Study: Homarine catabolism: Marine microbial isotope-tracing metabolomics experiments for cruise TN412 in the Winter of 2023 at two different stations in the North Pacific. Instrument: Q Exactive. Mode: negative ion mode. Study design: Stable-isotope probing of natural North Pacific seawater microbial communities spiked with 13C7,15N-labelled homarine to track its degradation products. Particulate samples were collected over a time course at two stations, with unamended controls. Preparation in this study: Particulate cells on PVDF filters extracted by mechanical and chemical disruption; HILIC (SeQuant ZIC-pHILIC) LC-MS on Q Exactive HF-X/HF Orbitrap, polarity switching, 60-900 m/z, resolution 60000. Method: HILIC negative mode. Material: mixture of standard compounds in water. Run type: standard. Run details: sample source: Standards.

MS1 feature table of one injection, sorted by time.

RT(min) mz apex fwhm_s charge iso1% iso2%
15.58 254.425 3.1e4 6 - - -
15.58 219.175 2.9e4 8 - - -
15.60 235.121 2.4e4 6 - - -
15.61 83.024 1.6e5 9 - - -
15.61 68.013 5.8e4 8 - - -
15.61 257.948 4.1e4 15 - - -
15.61 148.051 3.8e4 7 - - -
15.61 226.952 3.5e4 19 - - -
15.61 150.959 3.3e4 5 - - -
15.63 214.080 1.7e5 71 - - -
15.63 212.876 3.4e4 18 - - -
15.63 174.941 3.0e4 7 - - -
15.65 221.439 3.4e4 6 - - -
15.65 174.974 3.0e4 22 - - -
15.66 105.045 4.2e4 7 - - -
15.66 194.970 3.2e4 16 - - -
15.68 194.906 4.6e4 38 - - -
15.68 288.958 2.7e4 9 - - -
15.69 242.933 3.9e4 22 - - -
15.69 256.923 3.4e4 10 - - -
15.69 274.945 2.8e4 6 - - -
15.69 114.935 2.3e4 11 - - -
15.71 187.958 3.3e4 9 - - -
15.74 61.017 9.1e4 11 - - -
15.74 255.923 7.3e4 20 - - -
15.74 156.000 6.5e4 11 - - -
15.74 135.982 5.1e4 59 - - -
15.74 250.963 4.3e4 11 - - -
15.74 221.445 3.7e4 21 - - -
15.75 263.912 4.4e4 13 - - -
15.75 134.960 3.9e4 18 - - -
15.75 243.434 3.5e4 9 - - -
15.77 129.091 1.2e5 112 - - -
15.77 254.924 3.8e4 16 - - -
15.82 230.955 4.3e4 17 - - -
15.82 145.123 3.2e4 10 - - -
15.82 221.937 3.1e4 15 - - -
15.83 74.024 4.2e4 20 - - -
15.83 96.976 3.2e4 7 - - -
15.85 68.013 4.9e4 10 - - -
15.85 311.398 4.8e4 9 - - -
15.89 310.898 4.9e4 27 - - -
15.92 86.024 3.3e4 9 - - -
15.92 94.037 2.9e4 6 - - -
15.92 222.444 2.7e4 7 - - -
15.95 61.027 7.8e4 31 - - -
15.95 208.949 4.5e4 56 - - -
15.95 180.958 2.5e4 7 - - -
15.97 193.973 6.0e4 61 - - -
15.97 65.013 5.6e4 10 - - -
15.97 289.908 2.9e4 6 - - -
15.99 93.972 6.4e4 9 - - -
15.99 79.956 2.6e4 7 - - -
16.00 259.023 3.5e4 11 - - -
16.00 221.439 3.3e4 22 - - -
16.00 212.876 3.2e4 9 - - -
16.02 148.961 1.6e5 127 - - -
16.02 92.049 1.3e5 200 - - -
16.02 250.963 3.5e4 9 - - -
16.02 169.098 3.5e4 21 - - -
16.03 210.059 1.3e5 24 - - -
16.03 141.001 1.1e5 58 - - -
16.03 256.424 4.5e4 42 - - -
16.03 157.011 4.4e4 36 - - -
16.03 143.071 3.6e4 12 - - -
16.03 112.985 3.5e4 5 - - -
16.03 199.170 3.4e4 12 - - -
16.05 61.004 5.8e4 26 - - -
16.05 129.055 5.5e4 24 - - -
16.05 80.916 4.0e4 18 - - -
16.05 221.445 3.8e4 6 - - -
16.05 228.070 3.6e4 8 - - -
16.05 264.912 3.3e4 12 - - -
16.06 283.629 4.2e4 108 - - -
16.06 61.006 4.1e4 10 - - -
16.08 89.023 6.6e4 28 - - -
16.08 312.398 5.7e4 26 - - -
16.08 219.175 3.8e4 8 - - -
16.08 95.024 3.4e4 7 - - -
16.10 254.924 4.5e4 45 - - -
16.10 146.024 4.3e4 73 - - -
16.10 118.926 3.3e4 10 - - -
16.11 263.912 5.2e4 14 - - -
16.11 194.969 3.7e4 11 - - -
16.13 61.018 4.7e4 7 - - -
16.14 242.933 4.4e4 6 - - -
16.14 257.948 3.5e4 6 - - -
16.14 288.958 3.2e4 7 - - -
16.16 221.943 4.7e4 37 - - -
16.17 312.897 5.6e4 20 - - -
16.17 115.003 4.0e4 8 - - -
16.17 145.123 3.0e4 9 - - -
16.19 137.940 1.2e5 55 - - -
16.19 237.124 4.2e4 49 - - -
16.19 256.236 2.9e4 6 - - -
16.20 106.040 1.7e5 4 - - -
16.20 82.960 3.7e4 15 - - -
16.20 158.963 3.2e4 17 - - -
16.20 112.985 2.9e4 6 - - -
16.22 191.943 3.6e4 10 - - -
